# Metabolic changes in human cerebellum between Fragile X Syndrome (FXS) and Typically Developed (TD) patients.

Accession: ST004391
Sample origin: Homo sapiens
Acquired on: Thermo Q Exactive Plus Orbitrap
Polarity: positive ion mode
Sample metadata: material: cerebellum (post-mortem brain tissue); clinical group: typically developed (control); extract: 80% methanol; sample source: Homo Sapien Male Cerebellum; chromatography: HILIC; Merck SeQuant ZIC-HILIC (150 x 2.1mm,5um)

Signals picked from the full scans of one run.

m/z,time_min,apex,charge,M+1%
380.336,5.78,2.7e4,-,-
155.054,5.78,2.6e4,-,-
156.994,5.78,2.5e4,-,-
159.092,5.80,1.3e5,-,-
445.164,5.80,9.5e4,-,-
209.069,5.80,8.2e4,-,-
249.000,5.80,6.4e4,-,-
267.174,5.80,6.0e4,-,-
461.138,5.80,4.2e4,-,-
379.006,5.80,3.4e4,-,-
96.064,5.80,3.2e4,-,-
258.170,5.80,2.2e4,-,-
258.108,5.83,1.4e5,-,-
126.066,5.83,1.3e5,-,-
247.005,5.83,1.3e5,-,-
251.054,5.83,9.5e4,-,-
249.061,5.83,8.1e4,-,-
302.043,5.83,5.3e4,-,-
130.065,5.83,5.2e4,-,-
316.212,5.83,4.3e4,-,-
170.060,5.83,4.1e4,-,-
130.106,5.83,4.0e4,-,-
251.070,5.83,3.8e4,-,-
110.060,5.83,3.4e4,-,-
245.970,5.83,3.4e4,-,-
255.155,5.83,3.0e4,-,-
402.357,5.83,2.6e4,-,-
212.164,5.83,2.6e4,-,-
307.997,5.83,1.9e4,-,-
148.043,5.85,1.9e5,-,-
146.060,5.85,1.7e5,-,-
118.065,5.85,1.0e5,-,-
132.081,5.85,6.4e4,-,-
227.079,5.85,5.3e4,-,-
680.479,5.85,3.7e4,-,-
214.180,5.85,2.9e4,-,-
109.102,5.85,2.8e4,-,-
437.346,5.85,2.2e4,-,-
186.149,5.87,5.2e4,-,-
709.491,5.87,3.5e4,-,-
162.076,5.87,3.2e4,-,-
206.094,5.87,2.6e4,-,-
294.227,5.87,2.5e4,-,-
124.076,5.87,2.4e4,-,-
290.269,5.87,2.2e4,-,-
273.090,5.90,1.0e5,-,-
134.081,5.90,5.4e4,-,-
234.145,5.90,4.5e4,-,-
144.065,5.90,2.7e4,-,-
685.202,5.90,2.5e4,-,-
156.007,5.90,2.4e4,-,-
300.195,5.90,2.1e4,-,-
172.060,5.92,5.3e4,-,-
120.066,5.92,3.6e4,-,-
242.175,5.92,3.0e4,-,-
142.098,5.92,2.9e4,-,-
168.150,5.92,2.6e4,-,-
140.082,5.92,2.0e4,-,-
119.126,5.92,1.9e4,-,-
212.104,5.95,1.7e5,-,-
158.027,5.95,5.1e4,-,-
194.102,5.95,4.7e4,-,-
176.092,5.95,3.5e4,-,-
136.112,5.95,2.1e4,-,-
182.190,5.95,2.0e4,-,-
146.165,5.95,1.9e4,-,-
176.038,5.97,1.8e5,-,-
161.092,5.97,1.2e5,-,-
115.954,5.97,5.3e4,-,-
192.087,5.97,5.0e4,-,-
184.060,5.97,3.7e4,-,-
195.088,5.97,2.4e4,-,-
131.997,5.97,1.8e4,-,-
100.051,6.00,7.1e4,-,-
821.885,6.00,3.7e4,-,-
206.083,6.00,2.2e4,-,-
246.108,6.02,1.1e5,-,-
266.102,6.02,3.4e4,-,-
143.082,6.02,2.8e4,-,-
113.111,6.02,2.8e4,-,-
228.269,6.02,2.5e4,-,-
171.157,6.02,2.4e4,-,-
256.263,6.02,2.2e4,-,-
106.053,6.02,1.9e4,-,-
170.970,6.05,5.3e4,-,-
637.296,6.05,5.0e4,-,-
121.040,6.05,4.0e4,-,-
150.007,6.05,2.3e4,-,-
219.027,6.05,2.3e4,-,-
144.065,6.07,7.1e4,-,-
119.016,6.07,6.1e4,-,-
168.066,6.07,4.3e4,-,-
178.086,6.07,3.6e4,-,-
182.009,6.07,2.5e4,-,-
168.102,6.07,2.2e4,-,-
87.056,6.07,2.2e4,-,-
75.027,6.07,2.1e4,-,-
230.175,6.07,2.1e4,-,-
240.142,6.07,2.0e4,-,-
119.086,6.09,1.3e5,-,-
